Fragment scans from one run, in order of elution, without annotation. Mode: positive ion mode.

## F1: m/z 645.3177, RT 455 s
# mass;I
126.0540;356
138.0540;205
144.0647;84
168.0645;153
186.0750;245
204.0856;1000
205.0887;87
336.1277;110
498.1815;70

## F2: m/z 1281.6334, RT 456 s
# mass;I
126.0543;73
138.0545;51
168.0644;83
186.0751;101
204.0854;1000
205.0889;100
300.1074;47
336.1276;238
337.1316;41
468.1696;40
498.1804;441
499.1841;115
594.2014;86
630.2217;77

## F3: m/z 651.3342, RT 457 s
# mass;I
126.0543;279
138.0542;133
144.0648;67
168.0649;116
186.0753;196
204.0858;1000
205.0893;87
336.1281;108
437.3406;41
498.1811;103

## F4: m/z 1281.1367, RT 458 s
# mass;I
126.0538;64
138.0542;45
168.0645;81
186.0751;105
204.0856;1000
205.0893;92
300.1070;45
336.1284;250
337.1314;42
468.1712;47
498.1811;467
499.1844;112
594.2019;88
630.2233;83

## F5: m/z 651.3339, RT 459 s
# mass;I
126.0544;282
138.0544;134
144.0650;59
168.0650;111
186.0756;194
204.0860;1000
205.0897;85
336.1291;104
437.3416;95
455.3524;51
498.1820;108

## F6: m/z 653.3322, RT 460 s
# mass;I
126.0545;270
138.0546;123
144.0650;64
168.0653;116
186.0758;204
204.0861;1000
205.0895;88
229.1947;42
336.1289;117
419.3309;41
437.3415;110
455.3521;60
498.1816;99

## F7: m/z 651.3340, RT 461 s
# mass;I
126.0543;308
138.0544;138
144.0650;71
168.0651;111
179.1056;40
186.0756;221
204.0860;1000
205.0895;85
336.1288;113
419.3306;41
437.3408;112
455.3520;64
498.1817;95

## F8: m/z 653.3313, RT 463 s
# mass;I
126.0544;287
138.0540;135
144.0646;62
168.0648;98
186.0754;208
204.0859;1000
205.0897;98
336.1285;110
437.3411;101
455.3514;58
498.1815;86

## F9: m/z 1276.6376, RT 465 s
# mass;I
126.0543;102
138.0543;80
168.0647;120
186.0754;166
204.0859;1000
205.0892;100
300.1070;45
336.1282;211
468.1712;40
498.1813;426
499.1852;93
594.2027;91
630.2238;139
1273.6327;44

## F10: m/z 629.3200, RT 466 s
# mass;I
126.0544;297
138.0543;148
144.0650;68
168.0646;113
186.0754;192
204.0860;1000
205.0895;84
336.1287;126
498.1816;100

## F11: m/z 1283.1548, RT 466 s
# mass;I
126.0544;59
138.0546;47
168.0646;76
186.0755;102
204.0859;1000
205.0892;80
336.1287;238
468.1717;45
498.1817;501
499.1850;103
594.2037;99
630.2239;95

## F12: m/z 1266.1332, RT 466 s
# mass;I
126.0546;68
138.0541;45
168.0652;91
186.0754;101
204.0858;1000
205.0893;73
300.1072;50
336.1284;272
468.1709;52
498.1813;531
499.1851;76
594.2032;120
630.2243;113

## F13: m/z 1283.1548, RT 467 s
# mass;I
126.0544;66
138.0544;41
168.0651;73
186.0754;97
204.0859;1000
205.0894;67
300.1072;41
336.1285;248
468.1707;43
498.1814;474
499.1857;90
528.1925;49
594.2041;89
630.2240;88

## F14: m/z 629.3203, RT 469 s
# mass;I
126.0545;308
138.0544;151
144.0650;80
168.0649;113
186.0755;217
204.0861;1000
205.0893;90
336.1290;118
498.1823;100

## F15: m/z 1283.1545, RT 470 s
# mass;I
126.0543;75
138.0545;46
168.0649;79
186.0751;92
204.0858;1000
205.0894;67
300.1073;53
336.1291;212
366.1393;44
498.1819;419
499.1845;70
528.1921;78
594.2036;80
630.2239;77

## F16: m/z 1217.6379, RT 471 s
# mass;I
126.0547;72
138.0544;73
162.0753;146
168.0646;134
186.0754;145
204.0856;1000
205.0890;87
294.1171;65
300.1078;70
311.2732;48
336.1284;217
409.3460;47
498.1819;143
1217.6414;133

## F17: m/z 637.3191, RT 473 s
# mass;I
126.0544;279
138.0543;133
144.0651;67
168.0647;103
186.0753;196
204.0859;1000
205.0888;82
336.1283;137
498.1808;79

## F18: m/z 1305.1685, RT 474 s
# mass;I
126.0546;58
138.0546;47
168.0648;82
186.0755;99
204.0859;1000
205.0892;96
336.1280;168
366.1392;68
498.1813;354
499.1854;70
528.1920;195
594.2029;68
624.2133;68
630.2250;56

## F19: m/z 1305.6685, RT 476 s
# mass;I
126.0543;50
138.0546;42
168.0645;75
186.0750;103
204.0860;1000
205.0894;92
336.1288;163
366.1392;58
498.1817;299
499.1841;60
528.1922;155
594.2045;61
624.2141;54
630.2239;47

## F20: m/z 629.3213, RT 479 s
# mass;I
126.0544;278
138.0543;138
144.0649;67
168.0648;110
186.0753;191
204.0859;1000
205.0895;89
336.1283;127
498.1819;138

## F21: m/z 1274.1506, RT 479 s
# mass;I
126.0548;53
138.0550;42
168.0651;75
186.0761;92
204.0860;1000
205.0897;94
336.1288;210
366.1398;40
498.1820;401
499.1868;84
528.1915;77
594.2038;75
630.2243;73

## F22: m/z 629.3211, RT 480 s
# mass;I
126.0544;277
138.0544;135
144.0649;65
168.0649;112
186.0755;195
204.0860;1000
205.0894;87
336.1288;124
498.1819;135

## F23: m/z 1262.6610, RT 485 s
# mass;I
126.0543;136
138.0542;95
168.0647;146
186.0751;199
204.0858;1000
205.0890;129
300.1069;45
336.1281;218
498.1810;554
499.1843;132
594.2023;113
630.2232;203
631.2266;62
1056.5720;47

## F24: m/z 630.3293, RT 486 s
# mass;I
126.0542;285
138.0541;135
144.0648;71
168.0646;113
186.0753;192
204.0855;1000
205.0889;93
336.1281;142
498.1806;127

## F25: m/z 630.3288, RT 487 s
# mass;I
126.0543;282
138.0542;141
144.0648;70
168.0647;110
186.0752;198
204.0857;1000
205.0891;88
336.1283;137
498.1812;120

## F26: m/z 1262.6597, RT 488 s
# mass;I
126.0542;122
138.0542;86
168.0646;136
186.0751;180
204.0857;1000
205.0889;108
300.1068;42
336.1281;201
498.1807;491
499.1844;111
594.2019;101
630.2230;182
631.2263;52
1056.5717;42

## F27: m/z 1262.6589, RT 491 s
# mass;I
126.0545;109
138.0545;77
168.0650;118
186.0756;157
204.0861;1000
205.0893;93
336.1289;169
498.1818;393
499.1858;84
594.2030;75
630.2244;133

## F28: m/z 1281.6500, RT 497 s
# mass;I
126.0546;116
138.0544;87
168.0648;132
186.0754;184
204.0860;1000
205.0892;97
300.1070;44
336.1284;157
498.1817;241
499.1842;63
540.1923;92
594.2021;47
630.2251;69

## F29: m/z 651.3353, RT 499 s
# mass;I
126.0544;300
138.0543;133
144.0652;54
168.0647;114
186.0753;175
204.0859;1000
205.0891;75
246.0967;40
336.1291;51
378.1384;63
540.1937;114

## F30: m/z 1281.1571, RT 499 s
# mass;I
126.0544;69
168.0644;92
186.0754;115
204.0857;1000
205.0891;92
246.0963;47
300.1075;40
336.1290;177
378.1383;70
498.1817;386
499.1857;94
540.1918;138
594.2038;70
630.2247;64

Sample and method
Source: Melophlus (sponge)
Extract: dichloromethane-methanol (1:1)
Setting: Guam
Method: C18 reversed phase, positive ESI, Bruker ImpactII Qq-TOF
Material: frozen sponge tissue
Study: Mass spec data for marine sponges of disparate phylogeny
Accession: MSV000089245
